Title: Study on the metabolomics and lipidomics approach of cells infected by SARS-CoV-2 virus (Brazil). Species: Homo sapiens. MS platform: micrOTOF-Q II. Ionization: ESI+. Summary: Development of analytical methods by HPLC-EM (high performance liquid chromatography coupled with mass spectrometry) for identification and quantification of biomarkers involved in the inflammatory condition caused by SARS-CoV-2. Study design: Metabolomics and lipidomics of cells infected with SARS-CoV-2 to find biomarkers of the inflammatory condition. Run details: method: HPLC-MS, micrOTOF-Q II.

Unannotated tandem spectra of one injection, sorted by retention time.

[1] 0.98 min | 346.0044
# Product m/z,Abundance
97.0725,239
99.0896,220
111.0989,208
112.0955,999
113.0872,85
114.9337,154
115.0095,50
131.9807,147
133.9923,112
149.0088,116
157.0521,135
258.0165,104
300.0317,73
300.9574,58
301.7576,35
302.0186,621
302.3159,19
303.0352,181
340.9285,170
346.0025,293

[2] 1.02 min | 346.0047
# Product m/z,Abundance
90.9044,73
97.0644,273
98.9819,45
101.9589,206
102.9063,123
111.0913,603
111.9684,123
112.0998,447
148.9798,173
186.0344,95
258.0266,391
284.1297,162
300.0215,285
301.8349,45
302.0287,999
303.0177,145
305.0003,167
324.9285,190
339.1428,151
339.9547,206

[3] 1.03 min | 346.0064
# Product m/z,Abundance
95.0527,124
97.0681,238
99.0966,191
112.0913,999
113.1016,409
113.9572,217
115.9638,191
128.9790,93
129.9783,207
145.9795,93
156.9904,202
170.9625,238
256.7896,109
258.0339,269
267.9342,186
275.2482,254
302.0181,947
302.3707,31
304.0136,47
312.8362,47
346.0045,259

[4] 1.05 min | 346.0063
# Product m/z,Abundance
97.9619,242
104.1430,142
110.0759,207
111.0871,431
112.1030,999
116.1121,118
116.9238,53
132.9449,260
140.0034,213
148.9812,213
258.0417,272
276.0585,242
286.9820,195
302.0169,396
303.0100,443
319.0219,260

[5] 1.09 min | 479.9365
# Product m/z,Abundance
67.9366,238
98.9625,82
110.9898,73
116.9855,403
167.0479,119
292.9109,174
301.1243,605
320.6795,192
338.8939,101
347.9883,431
360.9277,211
362.0031,358
364.0333,293
364.6678,156
365.1783,247
378.9257,999
381.0120,266
385.9768,412
386.9106,293
387.0117,330
392.9477,183
408.9418,385
416.9621,220
437.2034,55
438.0681,339
455.2206,376
462.1783,257
470.8960,156
473.3133,137
478.1610,247

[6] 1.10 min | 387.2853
# Product m/z,Abundance
89.9565,266
95.0769,237
97.0627,568
102.9542,288
109.0670,999
138.9671,266
214.9212,201
253.1923,194
254.8497,208
290.2903,216
299.0600,359
318.9925,165
321.9894,79
323.9918,251
327.1869,216
338.9260,295
347.8827,244
348.9706,288
362.2210,331

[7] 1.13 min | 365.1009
# Product m/z,Abundance
94.0612,342
130.0936,237
169.1176,263
206.7835,350
254.9822,123
263.0457,263
268.9584,666
278.9120,237
291.0057,210
294.9405,289
295.1836,254
295.9321,377
298.0164,140
299.0201,315
301.9123,114
303.0391,280
304.0253,114
305.9862,464
317.3805,140
317.7270,70
318.9321,973
321.0485,237
324.0814,88
324.3721,53
336.9286,920
338.3225,201
341.9641,219
345.2328,88
347.0931,999
347.2293,315
348.1092,298
352.8548,140
353.9999,158
363.1571,166

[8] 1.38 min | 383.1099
# Product m/z,Abundance
81.9291,327
98.9124,283
98.9812,354
104.9919,362
112.9078,44
114.8915,451
134.9978,539
136.0495,424
142.9680,71
203.0507,645
205.0694,310
264.1652,195
265.0142,999
280.9517,601
284.0359,106
289.9377,354
292.9946,362
293.9973,300
308.1407,327
321.0716,354
321.2108,354
322.9292,681
325.0296,221
326.0846,318
341.8997,283
345.1647,265
347.8687,133
353.0696,115
381.0806,566

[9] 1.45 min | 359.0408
# Product m/z,Abundance
96.9222,22
131.9979,25
135.0077,34
257.0509,16
265.0193,39
266.7590,7
268.0014,20
269.0429,165
269.1593,10
269.8467,13
271.0605,32
287.0705,36
297.0356,29
297.1045,25
298.9851,25
301.0172,48
302.0721,19
310.6890,10
315.0425,95
318.0841,25
324.0817,26
325.1650,22
343.2113,22
357.0544,10
357.2458,25
357.4217,15
359.0432,999

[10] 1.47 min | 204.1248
# Product m/z,Abundance
80.9948,137
85.0197,999
98.9740,124
100.0739,194
101.0761,134
102.0830,936
103.0389,134
114.0451,204
116.0629,147
129.0792,147
131.0222,177
144.0939,157
144.9327,40
145.0478,401
204.1217,321

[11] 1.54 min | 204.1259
# Product m/z,Abundance
85.0235,999
100.0032,28
100.9833,87
103.0895,203
105.0306,216
116.0721,115
129.0949,281
144.1080,322
145.0491,433
146.0468,180
164.9950,180

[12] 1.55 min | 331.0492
# Product m/z,Abundance
102.0436,478
104.0570,166
105.8669,251
107.9292,123
108.0617,123
115.9762,202
125.9842,264
127.9978,208
133.0037,86
162.0392,239
170.1957,49
204.0765,166
259.8765,74
269.0421,184
286.9100,43
287.0551,999
287.1555,215
288.2141,98
306.0668,129
307.0765,159
307.7469,190
309.6936,104
320.3086,264
329.1368,166
329.2359,98

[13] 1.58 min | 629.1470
# Product m/z,Abundance
261.0507,15
279.0569,50
280.0567,13
293.0898,12
315.0780,155
337.0591,999
338.0628,117
339.0641,24
353.0279,14
629.1414,20

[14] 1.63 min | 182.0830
# Product m/z,Abundance
78.0331,35
90.0326,29
91.0506,888
93.0477,30
94.0382,83
95.0442,407
96.0521,144
96.9780,13
104.0548,43
105.0452,42
106.0613,34
106.9521,20
107.0465,683
108.0573,81
109.0847,25
117.0618,95
118.0664,63
119.0470,999
119.1490,17
120.0490,158
121.0552,41
122.9401,22
123.0428,934
123.1604,14
123.9014,23
124.0425,158
125.9508,22
134.0907,38
135.0640,28
135.9488,19
136.0757,616
137.0728,163
147.0408,39
148.0435,27
165.0437,71

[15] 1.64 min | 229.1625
# Product m/z,Abundance
96.0750,999
97.0768,434
98.0504,103
106.0398,16
111.0015,80
114.0597,125
116.0623,157
125.0508,26
126.0859,107
133.0405,84
142.0847,876
170.0777,197
177.0402,22
229.1586,370

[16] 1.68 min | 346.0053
# Product m/z,Abundance
82.9411,179
91.0479,184
95.0453,225
97.0750,92
98.0866,236
100.0864,251
110.0916,230
110.9961,51
111.0910,210
112.1022,809
112.9475,179
113.0988,164
118.8526,56
123.0746,46
126.9825,46
127.9844,143
132.9757,123
136.0524,179
137.0011,190
155.9942,282
156.9656,92
171.0128,108
199.0188,123
217.0950,51
258.0172,328
259.0338,200
269.0521,190
272.0703,184
282.6973,41
282.8477,51
302.0205,999
302.2500,31
303.0265,579
304.0310,205
304.7611,41
331.0614,46

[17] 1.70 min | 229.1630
# Product m/z,Abundance
86.0572,95
95.9881,56
96.0761,891
97.0763,309
98.0533,270
114.0589,490
115.0620,200
116.0651,214
125.0722,141
126.0866,122
132.0619,135
142.0816,999
143.0009,36
143.0852,92

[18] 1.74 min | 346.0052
# Product m/z,Abundance
82.9384,39
91.0461,105
96.9555,71
97.0719,274
98.9663,85
99.0942,75
101.9663,99
103.9751,67
111.0885,397
111.9025,28
111.9801,71
112.0991,764
113.0927,103
113.9597,53
114.9366,79
115.9771,18
157.0127,59
159.9840,71
258.0204,217
258.1199,45
258.2048,18
259.0299,69
260.0226,77
267.1245,87
277.0381,53
287.1304,49
300.0472,36
301.0202,103
302.0144,999
302.3214,26
303.0284,225
328.1827,71
331.0480,49
334.2844,73

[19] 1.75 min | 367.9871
# Product m/z,Abundance
107.0773,126
108.0406,142
124.0736,184
149.1348,107
263.0039,149
264.1508,52
264.8806,58
264.9878,928
268.0232,74
270.0199,165
280.0149,469
280.8748,123
281.9681,78
284.0314,78
284.3307,29
298.0097,91
320.0261,29
323.8357,55
324.0052,999
324.6838,58
324.9942,139
325.1566,78
325.7243,94
354.0049,123

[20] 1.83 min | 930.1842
# Product m/z,Abundance
123.1381,78
292.9187,97
293.0981,999
294.0947,313
303.8054,37
314.2497,166
315.0699,447
316.0656,184
331.0632,157
356.9742,60
361.9630,78
362.0410,120
362.3820,83
624.1560,92
636.7648,97
636.9075,78
638.1230,281
639.0846,32
640.0764,180
642.1191,170
642.3079,106
665.0311,147
742.0225,134
757.2368,120
785.1221,60
807.7162,74
832.9895,110
862.7593,92
883.2306,78

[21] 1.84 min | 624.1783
# Product m/z,Abundance
94.0569,45
100.0195,121
102.0310,36
120.9878,39
121.0506,32
122.0572,229
133.0867,37
180.9082,27
287.0677,36
315.0715,31
321.0974,35
330.1851,35
331.0501,781
332.0541,74
333.0586,122
337.0635,32
346.0128,88
347.0049,47
348.0070,36
362.0831,346
363.0799,243
364.0791,30
366.0627,39
406.9397,31
431.2076,37
438.1144,37
442.1547,40
479.0481,28
534.1407,28
562.1676,48
564.1843,28
580.1915,999
580.3710,27
581.1911,493
582.1900,180
583.3229,31

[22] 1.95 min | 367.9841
# Product m/z,Abundance
101.0597,297
128.1523,55
142.0540,398
196.1782,133
258.1193,203
263.2303,304
264.9993,765
265.1499,109
265.9797,219
280.0054,156
285.0849,312
291.9546,125
293.0732,86
294.2065,281
324.0033,999
325.2496,164
325.8167,39
331.1247,226
332.1005,640
336.9874,78
350.1009,312
350.2614,343
366.0012,94
366.2374,250

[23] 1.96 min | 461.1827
# Product m/z,Abundance
95.0413,119
103.0503,227
120.0750,243
121.9864,108
252.1038,97
273.8159,92
281.0006,49
287.0406,232
294.1444,211
302.0176,524
305.0872,259
331.0460,54
340.0308,200
346.0064,999
347.0062,167
369.1558,281
397.1724,92
400.1263,59
421.1939,43
421.3795,65
427.3463,200

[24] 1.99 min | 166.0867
# Product m/z,Abundance
91.0487,68
93.0643,23
102.0388,52
103.0505,706
104.0503,51
107.0440,19
118.0701,13
120.0780,999
121.0821,141
122.0824,15
131.0390,11

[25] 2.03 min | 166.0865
# Product m/z,Abundance
91.0490,85
92.0565,20
93.0633,39
102.0442,51
103.0507,675
104.0541,89
105.0564,13
107.0475,34
117.0590,13
118.0643,44
119.0725,13
120.0786,999
121.0821,157
131.0428,12

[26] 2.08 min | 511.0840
# Product m/z,Abundance
99.0889,53
103.0679,40
104.0514,33
104.0986,33
107.0450,30
111.0680,17
111.9714,33
112.0974,198
113.0975,31
113.9498,17
117.9826,33
120.0768,386
121.0731,38
132.0631,67
156.9291,32
173.0453,17
174.1468,26
258.0362,80
259.8072,17
293.0737,30
300.0043,23
302.0186,750
303.0211,118
304.0410,38
317.0594,23
343.9979,55
346.0096,999
346.6623,22
347.0113,154
348.0176,65
348.8206,25
389.9551,31
403.0303,34
455.2162,37
455.5478,32
463.1349,31

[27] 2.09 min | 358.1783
# Product m/z,Abundance
93.0619,315
103.0512,127
120.0746,999
133.0647,194
186.9902,121
286.9786,194
317.0389,164
335.0042,42
335.4004,115
335.7377,79
340.0483,188
340.7385,48

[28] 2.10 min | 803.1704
# Product m/z,Abundance
102.0541,43
132.0223,17
134.0129,12
258.0147,23
293.0951,999
293.7552,15
293.8429,20
294.0943,213
295.0951,53
297.7878,17
315.1198,46
331.0413,23
346.0164,55
347.0059,87
384.3022,26
506.1140,52
511.1048,36
511.5744,19
512.0332,12
635.7710,27
638.0931,246
639.0824,83
639.3315,21
640.0894,12
642.1335,14
644.7157,11
692.0225,34
693.6554,31
724.1701,29

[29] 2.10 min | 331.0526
# Product m/z,Abundance
93.0496,109
102.0729,115
103.0465,264
103.8501,38
104.0564,132
107.0661,150
119.9418,26
120.0803,999
121.0788,467
166.1329,106
266.9055,59
276.9945,97
309.7950,21
310.8243,56
331.0509,179

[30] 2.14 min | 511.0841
# Product m/z,Abundance
95.0547,37
96.9558,31
99.0898,56
103.0441,41
108.9534,33
111.0856,27
112.0985,156
113.0969,30
120.0765,431
126.9964,24
131.0460,28
132.9572,22
134.9578,46
146.9677,37
149.0712,24
258.0161,30
267.0857,32
297.1421,35
297.9757,29
300.0113,30
301.8552,20
302.0184,712
304.0632,30
317.0529,31
322.8132,32
331.0502,35
345.0178,44
346.0085,999
346.6894,24
347.0274,102
351.3258,20
351.4137,24
423.8708,46
447.0380,25
448.0291,29
493.1254,31
